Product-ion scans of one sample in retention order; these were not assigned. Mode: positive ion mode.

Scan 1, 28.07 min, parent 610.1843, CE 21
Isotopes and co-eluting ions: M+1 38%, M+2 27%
mz,intensity
79.9174,8
94.1214,7
221.0845,9
222.0703,8
239.7686,7
256.8035,8
260.7389,8
281.0508,8
285.0089,9
299.0624,14
314.2815,8
355.0684,72
399.1505,7
468.0616,7
610.1838,100

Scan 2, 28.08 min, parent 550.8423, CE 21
mz,intensity
60.9340,18
80.9478,38
172.9746,18
203.0849,100
212.9962,18

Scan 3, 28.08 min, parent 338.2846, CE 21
mz,intensity
61.0699,11
113.0426,13
256.2627,31
303.3042,15
321.3143,15
338.2858,100

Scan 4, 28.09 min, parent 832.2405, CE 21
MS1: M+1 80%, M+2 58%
mz,intensity
98.9884,5
195.9676,6
221.0845,10
239.0942,12
278.0768,6
281.0507,8
284.2439,6
299.0614,26
355.0695,64
359.0294,10
390.7494,6
418.3852,6
832.2405,100

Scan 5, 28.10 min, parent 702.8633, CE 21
mz,intensity
202.0777,100
203.0856,23
323.2680,15
339.9030,15
342.8887,15
354.0792,15
633.9304,18

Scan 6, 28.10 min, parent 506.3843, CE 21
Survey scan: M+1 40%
mz,intensity
114.8572,13
145.9201,14
164.8893,16
202.0782,100
366.2068,16
442.2831,15

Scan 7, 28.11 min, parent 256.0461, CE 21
mz,intensity
88.0757,7
94.9959,4
194.0093,64
202.0779,27
256.0460,100

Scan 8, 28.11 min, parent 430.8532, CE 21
mz,intensity
50.0724,13
98.9841,16
158.9640,100
169.9706,13
202.0777,87
203.0857,15
251.7576,12
261.0072,12
294.8787,35
375.9028,12
430.8524,18

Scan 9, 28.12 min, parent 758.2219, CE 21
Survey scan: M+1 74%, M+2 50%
mz,intensity
149.0448,7
202.0777,15
221.0842,10
225.0431,4
239.0955,4
281.0517,15
299.0619,27
341.0187,7
344.9731,3
355.0701,11
359.0277,12
415.0370,12
429.0886,14
439.8233,2
474.9987,3
503.1077,9
689.7678,3
758.2220,100

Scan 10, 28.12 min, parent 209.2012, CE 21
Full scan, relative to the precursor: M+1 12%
mz,intensity
142.9253,1
149.0233,4
167.0338,1
180.2293,1
202.0774,8
209.2012,100

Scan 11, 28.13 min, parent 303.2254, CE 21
mz,intensity
56.9413,22
58.0789,22
71.0647,20
87.8950,22
89.9615,22
102.1277,58
160.1761,22
194.2435,21
202.0779,100
203.0847,33
217.2139,20
241.0393,21

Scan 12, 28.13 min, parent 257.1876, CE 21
mz,intensity
56.0252,6
72.0814,6
202.0775,53
203.0836,10
249.9674,7
257.1874,100

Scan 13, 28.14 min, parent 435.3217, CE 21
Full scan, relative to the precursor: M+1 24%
mz,intensity
55.1961,90
110.0242,84
188.5181,83
212.2835,82
339.4130,100

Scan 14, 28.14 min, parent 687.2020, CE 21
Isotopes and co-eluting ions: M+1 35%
mz,intensity
203.0850,100
306.3790,14
434.7999,13
687.2003,95

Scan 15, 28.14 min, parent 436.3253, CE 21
mz,intensity
145.9368,58
164.9211,100
202.0237,60
219.0598,62
251.2955,60
300.8969,63
313.7047,59
318.8062,55

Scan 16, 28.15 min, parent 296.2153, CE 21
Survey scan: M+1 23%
mz,intensity
70.9763,4
75.0692,4
81.0249,4
82.9602,4
90.9767,14
117.0918,5
121.9930,4
125.0354,5
125.1075,17
140.9419,4
203.0850,32
207.1855,50
296.2154,100

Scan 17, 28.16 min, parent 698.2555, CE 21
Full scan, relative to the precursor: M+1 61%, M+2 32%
mz,intensity
146.1292,16
149.0450,19
221.0853,32
225.0428,28
239.0945,25
295.1025,45
319.2850,15
369.1205,27
383.8139,16
464.1537,22
522.2095,15
698.2530,100

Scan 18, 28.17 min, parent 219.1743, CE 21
mz,intensity
147.1606,5
151.9356,6
185.0290,6
203.0856,49
219.1742,100

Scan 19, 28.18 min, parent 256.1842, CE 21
mz,intensity
90.8946,1
93.0043,1
104.9447,1
194.0094,14
207.1852,1
237.1180,1
242.7955,1
256.1841,100

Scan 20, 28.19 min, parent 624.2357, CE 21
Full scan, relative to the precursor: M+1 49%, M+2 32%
mz,intensity
221.0845,85
295.1038,48
382.3309,39
624.2357,100

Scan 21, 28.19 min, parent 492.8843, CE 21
mz,intensity
85.1013,4
102.1277,100
103.1312,4
158.9641,10
492.8837,7

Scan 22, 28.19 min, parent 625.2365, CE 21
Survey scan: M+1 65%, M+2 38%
mz,intensity
68.2146,55
72.3467,58
93.6494,66
108.5927,62
111.4690,59
113.2418,67
123.3000,64
135.2820,65
158.9639,62
169.6510,67
193.3123,64
247.3018,62
625.2356,100

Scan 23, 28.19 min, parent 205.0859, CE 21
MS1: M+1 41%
mz,intensity
56.0781,48
57.0700,57
79.1069,44
102.0773,51
149.0230,100

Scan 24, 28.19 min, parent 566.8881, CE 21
mz,intensity
63.9697,87
296.3588,81
326.2621,100
329.2905,95
353.8734,92
384.3142,85
458.2549,99

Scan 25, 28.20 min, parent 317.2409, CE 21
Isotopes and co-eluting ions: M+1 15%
mz,intensity
102.1278,79
180.8949,18
197.9005,18
203.0849,100
299.1640,25

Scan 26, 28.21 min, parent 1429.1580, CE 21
mz,intensity
208.1934,69
293.9392,73
351.8127,72
464.3438,73
539.3043,82
549.7795,82
883.0016,80
899.9847,77
1075.5863,100
1416.7383,93

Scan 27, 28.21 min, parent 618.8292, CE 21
mz,intensity
86.4508,86
103.1368,87
145.9103,95
159.7646,91
187.5079,78
383.6364,100
476.8217,91

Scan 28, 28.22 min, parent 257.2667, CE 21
mz,intensity
57.0858,4
73.0643,5
130.9821,4
229.8588,4
233.0813,5
244.1873,5
257.2669,100

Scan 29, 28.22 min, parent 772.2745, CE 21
mz,intensity
80.9071,15
121.0302,13
203.0851,100
239.0960,17
279.1071,13
280.0874,13
281.1310,14
289.2278,15
303.3318,14
518.9341,15
772.2743,43

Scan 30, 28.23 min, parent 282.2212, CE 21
mz,intensity
57.0142,12
59.9843,12
72.0366,13
129.9091,12
142.9675,14
275.0922,12
282.2214,100

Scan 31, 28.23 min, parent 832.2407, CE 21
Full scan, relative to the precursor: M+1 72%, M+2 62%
mz,intensity
123.8349,5
149.0448,7
221.0840,8
225.0422,6
239.0936,8
257.9990,5
281.0515,8
299.0607,10
355.0699,65
359.0285,7
399.0013,6
415.0377,9
429.0897,6
449.8211,5
474.2011,5
832.2396,100

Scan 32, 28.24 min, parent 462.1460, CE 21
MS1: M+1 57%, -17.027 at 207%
mz,intensity
68.9964,94
122.1569,95
166.8036,82
175.0170,100
277.9683,79
336.9322,92
452.9248,92

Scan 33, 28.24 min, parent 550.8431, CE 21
mz,intensity
65.0795,16
75.8807,15
80.9479,35
101.9617,18
185.0702,19
203.0859,100
255.7557,18
327.3493,16

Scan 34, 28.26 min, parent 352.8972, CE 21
mz,intensity
51.0184,88
71.9643,85
149.9341,100
158.9638,95
179.1503,90
340.2423,96

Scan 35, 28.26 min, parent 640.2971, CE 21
mz,intensity
150.7702,94
213.2599,95
349.6883,100
475.3624,98

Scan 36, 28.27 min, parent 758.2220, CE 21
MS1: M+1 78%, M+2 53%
mz,intensity
106.9980,3
149.0449,10
165.0992,2
167.0552,4
221.0845,7
225.0429,4
239.0951,10
270.1558,3
281.0510,17
286.2301,2
299.0615,31
313.6862,3
341.0182,10
350.6700,3
355.0688,14
359.0284,17
413.9778,3
415.0369,18
429.0879,14
484.5785,2
503.1071,12
515.8806,3
758.2216,100

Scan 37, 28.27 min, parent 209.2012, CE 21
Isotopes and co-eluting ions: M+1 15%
mz,intensity
59.8997,2
135.0321,2
149.0231,4
209.2011,100

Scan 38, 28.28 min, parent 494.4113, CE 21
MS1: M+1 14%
mz,intensity
78.0204,89
91.9376,100
165.0512,91
459.8058,98

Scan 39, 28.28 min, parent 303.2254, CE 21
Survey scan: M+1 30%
mz,intensity
102.1278,79
203.0855,100
245.8305,20
294.0152,20

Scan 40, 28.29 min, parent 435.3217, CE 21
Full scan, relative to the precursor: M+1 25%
mz,intensity
59.0577,63
106.1314,54
140.1451,66
173.8303,69
202.0658,100
272.0896,57

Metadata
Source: Homo sapiens; human cytomegalovirus
Acquired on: Thermo Orbitrap Exploris 240
Study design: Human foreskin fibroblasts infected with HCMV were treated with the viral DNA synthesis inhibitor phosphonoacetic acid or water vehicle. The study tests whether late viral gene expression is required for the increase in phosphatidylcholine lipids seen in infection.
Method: positive mode, reversed phase C18
Strain: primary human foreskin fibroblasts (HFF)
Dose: 100 ug/mL
Material: cultured primary fibroblast cells
Treatment: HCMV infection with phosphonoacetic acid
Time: 72 hours post infection
Dataset: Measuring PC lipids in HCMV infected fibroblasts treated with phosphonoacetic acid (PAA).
